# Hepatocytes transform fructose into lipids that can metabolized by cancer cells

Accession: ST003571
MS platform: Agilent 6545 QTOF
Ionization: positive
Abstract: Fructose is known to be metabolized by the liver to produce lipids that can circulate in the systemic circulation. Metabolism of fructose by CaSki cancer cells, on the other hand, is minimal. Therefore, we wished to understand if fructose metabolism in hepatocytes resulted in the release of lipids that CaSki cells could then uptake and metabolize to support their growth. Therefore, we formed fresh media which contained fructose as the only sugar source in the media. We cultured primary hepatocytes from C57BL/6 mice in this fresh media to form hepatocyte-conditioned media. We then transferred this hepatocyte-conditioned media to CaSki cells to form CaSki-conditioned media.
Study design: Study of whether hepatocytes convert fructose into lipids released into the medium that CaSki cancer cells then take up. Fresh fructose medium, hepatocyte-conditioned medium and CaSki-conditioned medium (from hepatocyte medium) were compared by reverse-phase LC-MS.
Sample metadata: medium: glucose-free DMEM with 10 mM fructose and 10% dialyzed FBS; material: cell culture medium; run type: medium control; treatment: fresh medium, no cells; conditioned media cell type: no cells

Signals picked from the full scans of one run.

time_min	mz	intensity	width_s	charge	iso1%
5.81	804.5	5.0e2	503	-	-
5.81	286.3	4.3e2	9	-	-
5.81	565.4	2.5e2	6	-	-
5.82	512.4	4.5e2	8	-	-
5.82	1276.7	2.9e2	6	-	-
5.83	293.3	5.8e2	9	-	-
5.83	528.4	3.2e2	9	-	-
5.84	678.5	3.0e2	5	-	-
5.85	660.5	4.3e2	5	-	-
5.85	572.4	3.6e2	16	-	-
5.85	264.9	3.5e2	4	-	-
5.85	610.8	3.4e2	4	-	-
5.87	390.9	3.5e2	4	-	-
5.88	336.3	3.3e2	6	-	-
5.88	864.5	2.7e2	5	-	-
5.89	672.4	3.6e2	21	-	-
5.90	314.3	2.8e2	6	-	-
5.92	483.4	4.4e2	19	-	-
5.92	515.4	4.0e2	15	-	-
5.92	439.4	3.1e2	6	-	-
5.92	805.5	2.5e2	4	-	-
5.93	468.4	6.5e2	6	-	-
5.97	357.4	4.8e2	9	-	-
5.99	484.4	3.8e2	21	-	-
6.01	902.8	3.4e2	3	-	-
6.01	952.6	2.9e2	2	-	-
6.03	328.4	6.5e2	14	-	-
6.03	610.8	3.5e2	22	-	-
6.03	820.5	3.0e2	11	-	-
6.04	321.2	3.6e2	5	-	-
6.06	764.8	2.4e2	3	-	-
6.08	394.4	6.4e2	25	-	-
6.08	424.4	4.7e2	8	-	-
6.08	278.2	2.5e2	2	-	-
6.10	440.4	2.6e2	3	-	-
6.11	434.8	3.6e2	38	-	-
6.12	848.5	5.2e2	284	-	-
6.13	672.4	3.5e2	8	-	-
6.13	864.5	3.3e2	2	-	-
6.13	1342.7	2.5e2	5	-	-
6.13	390.9	2.6e2	7	-	-
6.15	380.3	3.6e2	5	-	-
6.19	337.3	4.9e2	6	-	-
6.21	441.4	5.5e2	10	-	-
6.22	376.3	5.1e2	8	-	-
6.23	377.3	3.7e2	23	-	-
6.24	220.2	5.8e2	9	-	-
6.24	658.5	3.7e2	15	-	-
6.24	565.4	2.9e2	3	-	-
6.25	298.3	3.8e2	6	-	-
6.25	1342.7	2.4e2	3	-	-
6.26	390.9	3.4e2	12	-	-
6.26	952.6	2.9e2	8	-	-
6.27	572.4	3.9e2	46	-	-
6.27	1298.7	3.3e2	36	-	-
6.28	908.6	3.5e2	14	-	-
6.28	660.5	3.0e2	3	-	-
6.28	515.4	3.3e2	9	-	-
6.29	264.9	3.2e2	21	-	-
6.29	808.8	2.5e2	4	-	-
6.30	528.4	3.7e2	22	-	-
6.30	616.5	3.7e2	6	-	-
6.32	610.8	2.9e2	3	-	-
6.32	565.4	2.8e2	5	-	-
6.34	257.3	3.7e2	5	-	-
6.34	820.5	3.3e2	7	-	-
6.35	616.5	4.3e2	19	-	-
6.35	660.6	2.9e2	4	-	-
6.35	678.5	2.7e2	5	-	-
6.36	501.4	3.8e2	54	-	-
6.37	321.2	3.2e2	5	-	-
6.40	1166.7	3.8e2	31	-	-
6.41	836.8	2.7e2	4	-	-
6.42	672.4	3.5e2	15	-	-
6.42	952.6	3.1e2	5	-	-
6.43	820.5	3.0e2	2	-	-
6.45	614.5	5.1e2	17	-	-
6.45	634.5	3.0e2	8	-	-
6.47	214.9	4.4e2	19	-	-
6.47	936.6	3.4e2	15	-	-
6.48	610.8	3.7e2	8	-	-
6.48	588.8	3.5e2	17	-	-
6.48	722.5	3.1e2	7	-	-
6.49	352.3	6.4e2	10	-	-
6.49	1012.7	3.5e2	8	-	-
6.50	660.5	3.2e2	5	-	-
6.52	786.8	2.7e2	2	-	-
6.52	237.0	3.8e2	7	-	-
6.52	1496.6	2.4e2	4	-	-
6.53	439.4	4.1e2	8	-	-
6.54	515.4	3.2e2	9	-	-
6.59	526.4	6.1e2	15	-	-
6.60	722.5	2.6e2	3	-	-
6.61	908.6	3.7e2	43	-	-
6.61	390.9	3.2e2	3	-	-
6.62	521.3	3.6e2	3	-	-
6.63	678.5	2.9e2	8	-	-
6.63	312.4	2.7e2	7	-	-
6.64	590.4	2.5e2	3	-	-
6.65	528.4	3.9e2	38	-	-
6.65	952.6	3.8e2	7	-	-
6.67	1012.7	2.4e2	4	-	-
6.69	634.5	3.2e2	4	-	-
6.71	501.4	3.8e2	16	-	-
6.71	614.5	3.5e2	4	-	-
6.72	264.9	4.4e2	3	-	-
6.72	293.3	4.2e2	9	-	-
6.73	660.6	3.2e2	8	-	-
6.73	1298.7	2.5e2	3	-	-
6.74	864.5	4.5e2	84	-	-
6.74	590.4	3.1e2	6	-	-
6.74	836.8	2.8e2	8	-	-
6.75	660.8	3.1e2	5	-	-
6.75	776.5	2.5e2	5	-	-
6.76	484.4	3.2e2	11	-	-
6.76	1012.7	3.6e2	5	-	-
6.76	820.5	3.4e2	5	-	-
6.78	722.5	2.6e2	6	-	-
6.81	820.5	3.2e2	7	-	-
6.81	616.5	2.9e2	12	-	-
6.82	214.9	3.7e2	7	-	-
6.83	498.3	5.8e2	6	-	-
6.83	321.2	3.5e2	5	-	-
6.86	438.4	6.3e2	13	-	-
6.86	1298.7	3.3e2	5	-	-
6.86	512.3	3.7e2	6	-	-
6.86	590.4	3.1e2	4	-	-
6.87	716.4	4.7e2	219	-	-
6.88	264.9	3.9e2	13	-	-
6.88	1320.7	3.8e2	34	-	-
6.91	430.4	5.8e2	8	-	-
6.91	786.8	2.9e2	7	-	-
6.92	610.8	4.6e2	28	-	-
6.95	1166.7	4.1e2	43	-	-
6.95	484.4	3.1e2	6	-	-
6.96	776.5	3.1e2	6	-	-
6.96	390.9	3.2e2	6	-	-
6.96	425.2	3.1e2	2	-	-
6.97	563.6	6.7e2	28	-	-
6.97	820.5	3.4e2	5	-	-
6.97	672.4	3.4e2	14	-	-
6.98	394.4	3.5e2	7	-	-
6.98	1012.7	2.6e2	5	-	-
6.99	836.8	3.7e2	8	-	-
6.99	1342.7	3.1e2	20	-	-
6.99	515.4	2.8e2	3	-	-
7.00	257.3	4.7e2	19	-	-
7.02	427.4	5.2e2	7	-	-
7.03	634.5	3.0e2	3	-	-
7.03	400.4	3.0e2	4	-	-
7.04	456.8	2.8e2	2	-	-
7.05	660.5	3.4e2	7	-	-
7.05	411.2	4.1e2	4	-	-
7.09	434.8	3.9e2	37	-	-
7.10	1342.7	3.5e2	6	-	-
7.10	284.3	3.1e2	6	-	-
7.11	1012.7	3.5e2	6	-	-
7.11	1298.7	3.2e2	3	-	-
7.11	660.5	3.0e2	3	-	-
7.11	820.5	3.0e2	5	-	-
7.12	484.4	4.4e2	6	-	-
7.13	952.6	3.2e2	6	-	-
7.13	672.4	3.1e2	4	-	-
7.17	524.4	4.9e2	9	-	-
7.17	456.8	3.8e2	9	-	-
7.22	776.5	3.0e2	7	-	-
7.23	292.3	4.3e2	5	-	-
7.24	528.9	3.3e2	9	-	-
7.24	440.4	3.0e2	4	-	-
7.25	1342.7	2.7e2	6	-	-
7.28	434.8	4.2e2	10	-	-
7.29	820.5	2.5e2	3	-	-
7.30	572.4	3.1e2	6	-	-
7.35	460.5	3.7e2	3	-	-
7.37	1320.7	3.0e2	13	-	-
7.38	632.8	3.2e2	7	-	-
7.39	616.5	3.6e2	13	-	-
7.39	528.4	3.2e2	6	-	-
7.39	776.5	2.4e2	5	-	-
7.44	918.6	5.9e2	6	1	68
7.44	697.3	5.8e2	7	-	-
7.44	820.5	2.9e2	4	-	-
7.44	528.9	2.7e2	3	-	-
7.48	588.8	3.7e2	10	-	-
7.49	660.5	3.8e2	10	-	-
7.49	543.3	3.1e2	6	-	-
7.49	1012.7	3.6e2	35	-	-
7.49	1298.7	2.5e2	5	-	-
7.51	484.4	4.4e2	13	-	-
7.51	528.9	3.1e2	7	-	-
7.54	390.9	3.0e2	3	-	-
7.54	456.8	2.6e2	2	-	-
7.54	820.5	4.5e2	11	-	-
7.54	440.4	3.1e2	10	-	-
7.55	584.5	3.7e2	6	-	-
7.57	1320.7	2.7e2	4	-	-
7.59	214.9	3.7e2	17	-	-
7.59	936.6	2.8e2	8	-	-
7.62	257.3	3.8e2	28	-	-
7.62	572.4	3.7e2	5	-	-
7.62	1100.8	3.2e2	23	-	-
7.64	390.9	3.5e2	5	-	-
7.64	616.5	2.8e2	2	-	-
7.64	528.4	3.8e2	47	-	-
7.64	716.6	3.1e2	5	-	-
7.65	456.8	3.3e2	6	-	-
7.66	473.4	3.6e2	18	-	-
7.66	425.2	3.5e2	4	-	-
7.71	584.5	3.1e2	4	-	-
7.73	672.5	3.3e2	3	-	-
7.73	616.5	3.0e2	5	-	-
7.75	236.9	2.9e2	8	-	-
7.75	1342.7	2.9e2	3	-	-
7.76	820.5	2.9e2	12	-	-
7.77	1320.7	3.2e2	9	-	-
7.78	264.9	5.0e2	51	-	-
7.80	540.4	4.0e2	17	-	-
7.81	864.5	3.0e2	13	-	-
7.83	456.8	2.6e2	4	-	-
7.85	434.8	3.5e2	38	-	-
7.85	632.8	3.5e2	13	-	-
7.87	836.8	3.1e2	14	-	-
7.88	484.4	3.6e2	8	-	-
7.90	616.5	3.9e2	8	-	-
7.90	776.5	2.5e2	4	-	-
7.92	285.2	3.5e2	3	-	-
7.92	265.3	2.6e2	3	-	-
7.93	456.8	3.2e2	4	-	-
7.98	672.4	3.6e2	7	-	-
8.00	236.9	3.3e2	6	-	-
8.01	584.5	4.5e2	3	-	-
8.01	1100.8	3.0e2	3	-	-
8.02	496.4	5.4e2	19	-	-
8.03	610.8	3.8e2	52	-	-
8.03	588.8	2.6e2	2	-	-
8.03	281.3	2.7e2	8	-	-
8.04	660.5	2.9e2	13	-	-
8.04	265.3	2.7e2	5	-	-
8.06	455.5	3.4e2	5	-	-
8.07	336.3	4.4e2	7	-	-
8.07	214.9	3.6e2	17	-	-
8.08	376.3	5.5e2	8	-	-
8.08	744.5	2.5e2	5	-	-
8.11	572.4	3.8e2	13	-	-
8.12	892.5	4.3e2	68	-	-
8.12	452.4	3.6e2	12	-	-
8.13	610.8	2.9e2	3	-	-
8.14	660.8	4.2e2	44	-	-
8.15	1122.7	4.1e2	12	-	-
8.15	777.5	2.8e2	3	-	-
8.16	540.4	4.2e2	7	-	-
8.17	434.8	4.2e2	8	-	-
8.17	616.5	3.1e2	14	-	-
8.17	588.8	3.4e2	3	-	-
8.20	610.8	3.4e2	5	-	-
8.22	298.3	4.3e2	12	-	-
8.24	484.4	4.9e2	12	-	-
8.24	248.2	4.8e2	5	-	-
8.24	756.0	3.2e2	4	-	-
8.24	632.8	3.0e2	5	-	-
8.25	376.3	3.7e2	3	-	-
8.25	1122.7	3.6e2	7	-	-
8.27	441.4	4.2e2	4	-	-
8.27	336.3	3.0e2	4	-	-
8.31	733.5	6.0e2	7	-	-
8.31	528.4	3.4e2	3	-	-
8.31	660.5	2.7e2	6	-	-
8.32	734.0	4.8e2	7	-	-
8.36	712.0	6.5e2	7	-	-
8.36	1166.7	3.9e2	27	-	-
8.38	236.9	3.4e2	9	-	-
8.41	990.7	5.6e2	236	-	-
8.41	672.4	2.7e2	9	-	-
8.41	610.8	4.2e2	22	-	-
8.41	908.6	2.8e2	4	-	-
8.43	1122.7	4.4e2	26	-	-
8.44	1012.7	3.8e2	37	-	-
8.45	257.3	4.4e2	39	-	-
8.49	690.5	5.7e2	6	-	-
8.49	265.3	3.4e2	4	-	-
8.50	457.3	3.6e2	2	-	-
8.51	484.4	4.3e2	23	-	-
8.51	786.8	2.3e2	4	-	-
8.51	588.8	3.6e2	13	-	-
8.52	660.7	4.7e2	21	-	-
8.52	214.9	3.2e2	7	-	-
8.54	425.2	3.4e2	6	-	-
8.54	528.4	3.3e2	22	-	-
8.56	236.9	3.8e2	5	-	-
8.57	456.8	3.5e2	10	-	-
8.58	390.9	3.7e2	10	-	-
8.58	616.5	3.1e2	16	-	-
8.61	572.4	4.5e2	22	-	-
8.61	412.9	5.4e2	48	-	-
8.61	1342.7	2.9e2	6	-	-
8.64	716.4	4.2e2	29	-	-
8.64	774.6	2.5e2	3	-	-
8.68	660.8	4.3e2	8	-	-
8.68	214.9	3.9e2	4	-	-
8.70	398.4	4.0e2	5	-	-
8.72	625.0	3.1e2	4	-	-
8.75	572.4	3.1e2	4	-	-
8.75	672.4	3.3e2	14	-	-
8.77	814.8	6.1e2	156	-	-
8.78	456.8	3.3e2	11	-	-
8.79	1184.8	2.6e2	4	-	-
8.80	484.4	3.5e2	4	-	-
8.80	214.9	2.8e2	2	-	-
8.82	632.8	3.5e2	4	-	-
8.83	864.5	3.2e2	5	-	-
8.84	908.6	3.0e2	7	-	-
8.85	660.8	4.5e2	13	-	-
8.85	398.4	2.7e2	3	-	-
8.87	786.8	2.5e2	7	-	-
8.88	1140.8	4.2e2	5	-	-
8.88	227.2	3.3e2	4	-	-
8.88	390.9	3.0e2	7	-	-
8.88	572.4	2.9e2	4	-	-
8.89	1166.7	4.6e2	22	-	-
8.89	1122.7	3.4e2	24	-	-
8.89	1188.7	2.7e2	6	-	-
8.90	686.5	2.9e2	4	-	-
8.90	434.8	4.8e2	54	-	-
8.90	209.2	3.9e2	6	-	-
8.91	221.2	4.9e2	6	-	-
8.91	716.4	3.5e2	9	-	-
8.93	266.2	3.9e2	6	-	-
8.93	198.2	3.4e2	3	-	-
8.94	456.8	3.0e2	6	-	-
8.95	226.2	5.9e2	7	-	-
8.98	610.8	3.7e2	13	-	-
8.99	1012.7	3.7e2	33	-	-
9.00	616.5	3.4e2	10	-	-
9.00	892.5	3.3e2	3	-	-
9.01	484.4	3.3e2	3	-	-
9.01	440.4	2.7e2	5	-	-
9.02	265.3	2.7e2	3	-	-
9.06	1052.8	5.6e2	8	-	-
9.09	1053.8	4.5e2	5	-	-
9.09	660.7	3.4e2	8	-	-
9.09	616.5	3.2e2	5	-	-
9.10	536.4	6.9e2	7	-	-
9.10	528.4	3.6e2	11	-	-
9.10	864.5	3.3e2	10	-	-
9.11	1144.7	3.4e2	22	-	-
9.13	257.3	3.8e2	12	-	-
9.15	484.4	3.8e2	16	-	-
9.16	716.4	3.4e2	8	-	-
9.18	634.5	2.6e2	7	-	-
9.19	1009.7	5.9e2	7	-	-
9.19	632.8	3.0e2	9	-	-
9.19	660.7	4.5e2	19	-	-
9.20	836.8	4.4e2	94	-	-
9.21	660.5	3.4e2	6	-	-
9.22	456.8	4.1e2	18	-	-
9.22	616.5	2.6e2	3	-	-
9.23	236.9	2.8e2	4	-	-
9.23	858.7	2.7e2	11	-	-
9.24	892.5	3.7e2	55	-	-
9.27	492.4	3.7e2	6	-	-
9.29	965.7	6.3e2	8	-	-
9.29	1166.7	2.8e2	6	-	-
9.33	672.4	3.4e2	10	-	-
9.34	748.8	5.8e2	6	-	-
9.37	236.9	3.4e2	15	-	-
9.37	214.9	2.6e2	3	-	-
9.38	469.9	6.8e2	6	-	-
9.39	748.8	6.5e2	3	-	-
9.39	616.5	4.2e2	6	-	-
9.39	726.8	3.4e2	9	-	-
9.40	1122.7	3.4e2	10	-	-
9.42	572.4	3.9e2	31	-	-
9.43	198.2	5.1e2	9	-	-
9.43	1012.7	4.1e2	7	-	-
9.43	682.8	2.8e2	3	-	-
9.43	528.4	3.5e2	11	-	-
9.44	211.2	6.4e2	7	-	-
9.44	175.1	5.5e2	6	-	-
9.44	226.2	4.8e2	7	-	-
9.44	209.2	3.5e2	4	-	-
9.44	257.3	3.4e2	9	-	-
9.45	221.2	5.8e2	5	-	-
9.46	250.2	5.6e2	6	-	-
9.46	193.2	5.4e2	7	-	-
9.46	244.2	4.2e2	6	-	-
9.47	540.3	3.2e2	6	-	-
9.48	488.5	4.4e2	6	-	-
9.48	610.8	4.2e2	24	-	-
9.48	266.2	3.4e2	4	-	-
9.48	334.3	5.3e2	7	-	-
9.48	409.3	5.1e2	6	-	-
9.50	484.4	3.5e2	7	-	-
9.51	447.9	4.4e2	4	-	-
9.53	528.4	3.6e2	5	-	-
9.54	748.8	5.5e2	3	-	-
9.54	682.8	3.1e2	11	-	-
9.55	214.9	3.5e2	8	-	-
9.58	1166.7	3.6e2	10	-	-
9.58	716.4	3.2e2	7	-	-
9.58	1122.7	3.2e2	11	-	-
